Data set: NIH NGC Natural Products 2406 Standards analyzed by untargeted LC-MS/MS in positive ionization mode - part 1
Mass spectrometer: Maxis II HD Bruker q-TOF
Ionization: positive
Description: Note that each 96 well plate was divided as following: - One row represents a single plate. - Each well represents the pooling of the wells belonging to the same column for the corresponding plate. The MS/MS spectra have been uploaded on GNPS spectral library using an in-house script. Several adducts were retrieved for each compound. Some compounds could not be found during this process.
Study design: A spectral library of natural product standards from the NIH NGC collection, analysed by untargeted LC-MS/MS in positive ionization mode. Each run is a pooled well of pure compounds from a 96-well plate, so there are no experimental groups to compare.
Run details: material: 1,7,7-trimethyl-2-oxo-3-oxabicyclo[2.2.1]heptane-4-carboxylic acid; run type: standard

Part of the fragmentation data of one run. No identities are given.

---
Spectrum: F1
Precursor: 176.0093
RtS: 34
Mz: [86.0037,95.0091,95.9978,104.0143,107.0834,107.9892,116.0040,119.9916,125.0104,134.9803,146.0078]
h: [10,100,12,56,7,5,43,4,6,5,10]

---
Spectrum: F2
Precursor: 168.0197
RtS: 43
Mz: [78.0132,100.0003,100.9077,100.9930,101.9783,101.9995,108.0177,109.0035,119.9729,120.9791,121.9894,138.0141,138.9899,139.0135,139.9901,140.9895,141.0145,151.9946]
h: [9,100,7,21,8,36,77,34,8,12,6,5,8,7,6,6,11,10]

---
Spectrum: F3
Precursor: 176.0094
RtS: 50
Mz: [81.0154,86.0005,95.0097,95.9988,97.9913,104.0135,105.0134,107.0032,116.0061,118.9932,125.0088,137.9989,146.0058]
h: [6,58,100,31,8,80,11,9,57,7,17,13,23]

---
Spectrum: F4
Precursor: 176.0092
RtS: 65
Mz: [79.0228,85.9818,86.0031,86.9949,95.0082,95.1199,96.0089,104.0123,105.0078,107.0007,116.0061,120.9634,126.0067,127.0069,146.0097,152.9947]
h: [7,14,22,25,100,9,14,65,9,10,32,9,9,7,10,6]

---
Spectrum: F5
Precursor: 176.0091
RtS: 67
Mz: [76.9903,77.9878,86.0033,86.9951,95.0087,95.9985,97.0028,104.0139,108.9959,116.0066,125.0105,136.9570,137.0022,146.0072]
h: [8,6,9,7,100,13,9,35,5,52,14,4,4,11]

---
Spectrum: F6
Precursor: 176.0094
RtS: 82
Mz: [86.0055,95.0103,95.9958,104.0154,116.0065,118.0028,125.0122,138.8492]
h: [13,100,6,25,27,4,5,6]

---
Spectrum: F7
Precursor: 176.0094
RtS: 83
Mz: [76.9960,86.0006,95.0093,100.9796,104.0138,116.0046,116.9939,129.0042]
h: [26,31,100,4,70,68,6,6]

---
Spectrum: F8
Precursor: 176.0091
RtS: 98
Mz: [76.9968,77.9865,86.0049,86.9912,95.0086,95.9981,104.0158,107.0019,107.9880,116.0051,116.0842,116.9962,118.0012,118.9932,119.9504,125.0103,134.0211,156.9856]
h: [21,9,31,6,100,6,20,28,14,57,6,8,13,8,5,7,15,9]

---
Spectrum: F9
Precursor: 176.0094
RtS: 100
Mz: [77.9870,86.0011,86.9923,87.0059,91.9775,94.9383,95.0092,95.9527,95.9971,108.0098,108.9935,116.0045,118.9910,125.0103,134.0152,137.0048,146.0101,147.0130]
h: [12,15,6,6,4,5,100,5,9,5,4,19,5,12,5,5,17,5]

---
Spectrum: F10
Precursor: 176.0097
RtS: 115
Mz: [77.9875,83.9686,86.0024,86.9933,88.9367,95.0097,95.0959,97.0121,104.0137,104.0344,110.0139,116.0072,116.9959,124.9928,125.0092,126.8930,134.9816,146.0076]
h: [18,6,42,53,8,100,11,9,40,7,8,71,8,8,22,5,5,40]

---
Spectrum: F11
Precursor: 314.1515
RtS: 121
Mz: [86.0027,118.0638,129.0706,130.0630,131.8618,133.1006,156.0819,157.0836,158.0947,166.0685,168.0801,183.0927,184.0745,209.1161,229.0957,241.1329,251.1196,296.1794]
h: [21,13,32,14,9,10,100,20,29,10,29,50,10,11,55,31,16,10]

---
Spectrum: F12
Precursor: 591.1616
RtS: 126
Mz: [201.0805,229.0764,247.0849,248.0910,263.0803,271.0674,289.0795,305.0754,307.0895,308.0937,315.0606,323.0879,333.0670,351.0816,393.0731,411.0826,412.0860,531.1562]
h: [11,27,84,11,8,16,60,9,100,9,9,8,13,34,16,64,11,16]
